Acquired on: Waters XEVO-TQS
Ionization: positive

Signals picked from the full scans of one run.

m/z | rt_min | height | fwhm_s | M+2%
783.608 | 9.06 | 1.3e8 | 27 | -
783.032 | 9.06 | 1.3e8 | 31 | -
782.840 | 9.06 | 1.3e8 | 31 | -
782.904 | 9.06 | 1.3e8 | 29 | -
782.968 | 9.06 | 1.3e8 | 31 | -
768.307 | 9.06 | 1.3e8 | 163 | -
768.435 | 9.06 | 1.3e8 | 163 | -
781.943 | 9.09 | 1.3e8 | 29 | -
783.672 | 9.09 | 1.3e8 | 27 | -
768.179 | 9.09 | 1.3e8 | 163 | -
768.243 | 9.09 | 1.3e8 | 163 | -
768.371 | 9.09 | 1.3e8 | 163 | -
788.473 | 9.09 | 1.3e8 | 143 | -
763.186 | 9.13 | 1.3e8 | 29 | -
763.250 | 9.13 | 1.3e8 | 27 | -
359.206 | 9.13 | 1.3e8 | 171 | -
783.736 | 9.13 | 1.3e8 | 24 | -
768.627 | 9.13 | 1.3e8 | 161 | -
768.692 | 9.13 | 1.3e8 | 149 | -
768.563 | 9.13 | 1.3e8 | 151 | -
735.722 | 9.16 | 1.3e8 | 27 | -
763.122 | 9.16 | 1.3e8 | 29 | -
768.051 | 9.16 | 1.3e8 | 149 | -
783.800 | 9.16 | 1.3e8 | 24 | -
733.929 | 9.19 | 1.3e8 | 29 | -
735.786 | 9.19 | 1.3e8 | 27 | -
768.115 | 9.19 | 1.3e8 | 149 | -
768.756 | 9.19 | 1.3e8 | 147 | -
788.601 | 9.19 | 1.3e8 | 143 | -
788.537 | 9.19 | 1.3e8 | 143 | -
785.912 | 9.19 | 1.3e8 | 159 | -
767.987 | 9.23 | 1.3e8 | 147 | -
768.820 | 9.23 | 1.3e8 | 147 | -
768.884 | 9.23 | 1.3e8 | 145 | -
768.948 | 9.23 | 1.3e8 | 151 | -
769.012 | 9.23 | 1.3e8 | 35 | -
769.076 | 9.23 | 1.3e8 | 143 | -
769.140 | 9.23 | 1.3e8 | 143 | -
769.204 | 9.23 | 1.3e8 | 145 | -
769.268 | 9.23 | 1.3e8 | 143 | -
788.665 | 9.23 | 1.3e8 | 141 | -
767.923 | 9.26 | 1.3e8 | 29 | -
813.184 | 9.26 | 1.3e8 | 84 | -
813.248 | 9.26 | 1.3e8 | 82 | -
813.312 | 9.26 | 1.3e8 | 84 | -
813.376 | 9.26 | 1.3e8 | 84 | -
813.440 | 9.26 | 1.3e8 | 82 | -
813.504 | 9.26 | 1.3e8 | 82 | -
813.568 | 9.26 | 1.3e8 | 71 | -
769.332 | 9.26 | 1.3e8 | 35 | -
769.396 | 9.26 | 1.3e8 | 35 | -
769.460 | 9.26 | 1.3e8 | 35 | -
769.524 | 9.26 | 1.3e8 | 33 | -
769.588 | 9.26 | 1.3e8 | 29 | -
769.652 | 9.26 | 1.3e8 | 27 | -
769.716 | 9.26 | 1.3e8 | 24 | -
788.729 | 9.26 | 1.3e8 | 141 | -
788.793 | 9.26 | 1.3e8 | 133 | -
790.330 | 9.26 | 1.3e8 | 8 | -
790.202 | 9.26 | 1.3e8 | 8 | -
789.946 | 9.26 | 1.3e8 | 8 | -
790.010 | 9.26 | 1.3e8 | 8 | -
790.074 | 9.26 | 1.3e8 | 8 | -
790.138 | 9.26 | 1.3e8 | 8 | -
767.859 | 9.30 | 1.3e8 | 16 | -
745.133 | 9.30 | 1.3e8 | 8 | -
626.953 | 9.30 | 1.3e8 | 12 | -
627.017 | 9.30 | 1.3e8 | 12 | -
628.361 | 9.30 | 1.3e8 | 12 | -
628.425 | 9.30 | 1.3e8 | 12 | -
627.081 | 9.30 | 1.3e8 | 12 | -
628.297 | 9.30 | 1.3e8 | 12 | -
627.145 | 9.30 | 1.3e8 | 14 | -
627.209 | 9.30 | 1.3e8 | 14 | -
627.273 | 9.30 | 1.3e8 | 14 | -
627.337 | 9.30 | 1.3e8 | 14 | -
627.401 | 9.30 | 1.3e8 | 14 | -
627.465 | 9.30 | 1.3e8 | 14 | -
627.529 | 9.30 | 1.3e8 | 14 | -
627.593 | 9.30 | 1.3e8 | 14 | -
